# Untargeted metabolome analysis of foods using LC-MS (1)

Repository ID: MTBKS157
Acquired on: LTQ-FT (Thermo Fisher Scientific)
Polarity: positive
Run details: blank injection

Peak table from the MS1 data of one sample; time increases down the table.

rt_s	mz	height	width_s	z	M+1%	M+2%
2608	613.773	6.1e3	9	-	-	-
2608	789.132	4.1e3	13	-	-	-
2608	424.924	3.1e3	13	-	-	-
2615	325.210	2.8e3	38	-	-	-
2617	552.431	3.9e3	40	-	-	-
2619	789.207	2.9e3	9	-	-	-
2621	249.206	2.8e3	22	-	-	-
2623	266.232	2.5e3	36	-	-	-
2628	1381.017	2.8e3	24	-	-	-
2630	424.942	4.1e3	16	-	-	-
2630	394.590	4.0e3	13	-	-	-
2632	613.790	3.5e3	20	-	-	-
2632	424.935	2.5e3	20	-	-	-
2632	552.411	2.5e3	20	-	-	-
2637	613.838	3.6e3	16	-	-	-
2639	249.206	3.8e3	20	-	-	-
2639	1380.983	2.6e3	18	-	-	-
2639	325.210	2.5e3	27	-	-	-
2644	690.516	5.7e3	19	-	-	-
2644	394.587	2.5e3	14	-	-	-
2646	424.945	3.1e3	19	-	-	-
2646	394.593	3.0e3	25	-	-	-
2646	797.645	2.8e3	34	-	-	-
2651	789.188	4.6e3	28	-	-	-
2651	394.601	3.8e3	28	-	-	-
2651	920.712	2.9e3	32	-	-	-
2651	460.364	2.8e3	21	-	-	-
2653	424.956	3.8e3	23	-	-	-
2653	664.704	3.1e3	32	-	-	-
2653	1381.035	3.0e3	23	-	-	-
2653	502.218	2.8e3	28	-	-	-
2655	696.437	5.4e3	16	1	25	-
2655	664.872	4.4e3	34	-	-	-
2655	789.178	4.3e3	87	-	-	-
2658	552.436	4.6e3	30	-	-	-
2658	227.983	3.7e3	16	-	-	-
2658	424.950	3.5e3	52	-	-	-
2658	394.598	3.3e3	78	-	-	-
2658	266.232	2.8e3	42	-	-	-
2660	613.823	5.7e3	11	-	-	-
2660	552.443	3.9e3	30	-	-	-
2660	797.845	3.4e3	32	-	-	-
2660	394.606	3.4e3	25	-	-	-
2662	690.544	6.1e3	14	-	-	-
2662	249.206	3.2e3	23	-	-	-
2665	797.442	2.6e3	37	-	-	-
2667	797.846	3.0e3	19	-	-	-
2667	665.038	2.9e3	62	-	-	-
2669	690.529	6.0e3	17	-	-	-
2669	613.806	5.7e3	14	-	-	-
2669	552.427	3.9e3	17	-	-	-
2669	424.946	3.2e3	31	-	-	-
2669	394.594	3.1e3	24	-	-	-
2669	502.208	2.5e3	28	-	-	-
2669	797.642	2.5e3	28	-	-	-
2674	552.452	4.0e3	19	-	-	-
2674	227.983	3.0e3	9	-	-	-
2676	797.443	2.7e3	19	-	-	-
2676	664.704	2.6e3	33	-	-	-
2684	392.287	4.2e3	175	-	-	-
2686	613.821	5.2e3	19	-	-	-
2686	325.210	2.4e3	16	-	-	-
2691	1381.016	3.1e3	31	-	-	-
2695	502.229	2.7e3	31	-	-	-
2700	424.957	3.0e3	32	-	-	-
2700	502.222	2.4e3	32	-	-	-
2702	249.206	3.8e3	86	-	-	-
2705	664.873	3.6e3	54	-	-	-
2705	797.644	2.5e3	40	-	-	-
2707	789.203	4.7e3	31	-	-	-
2719	613.821	6.2e3	7	-	-	-
2719	789.190	4.6e3	14	-	-	-
2719	552.445	4.5e3	14	-	-	-
2719	1381.054	3.2e3	51	-	-	-
2719	460.370	2.5e3	37	-	-	-
2721	424.947	2.7e3	21	-	-	-
2723	613.809	4.6e3	30	-	-	-
2728	552.428	2.6e3	22	-	-	-
2736	552.433	3.8e3	16	-	-	-
2742	613.828	5.8e3	15	-	-	-
2744	690.568	3.1e3	18	-	-	-
2746	266.232	2.5e3	13	-	-	-
2748	430.243	2.9e3	22	-	-	-
2751	424.966	3.8e3	18	-	-	-
2755	690.528	6.2e3	14	-	-	-
2755	552.432	3.7e3	41	-	-	-
2759	789.200	4.4e3	45	-	-	-
2759	552.447	4.3e3	28	-	-	-
2762	266.232	2.5e3	45	-	-	-
2768	249.206	3.4e3	54	-	-	-
2777	941.604	3.0e3	22	-	-	-
2777	325.210	2.8e3	229	-	-	-
2781	789.172	4.6e3	13	-	-	-
2781	552.428	4.5e3	13	-	-	-
2781	394.595	3.6e3	13	-	-	-
2781	424.948	3.5e3	24	-	-	-
2781	1381.007	3.1e3	22	-	-	-
2781	460.360	2.6e3	13	-	-	-
2781	502.209	2.5e3	11	-	-	-
2781	920.693	2.5e3	13	-	-	-
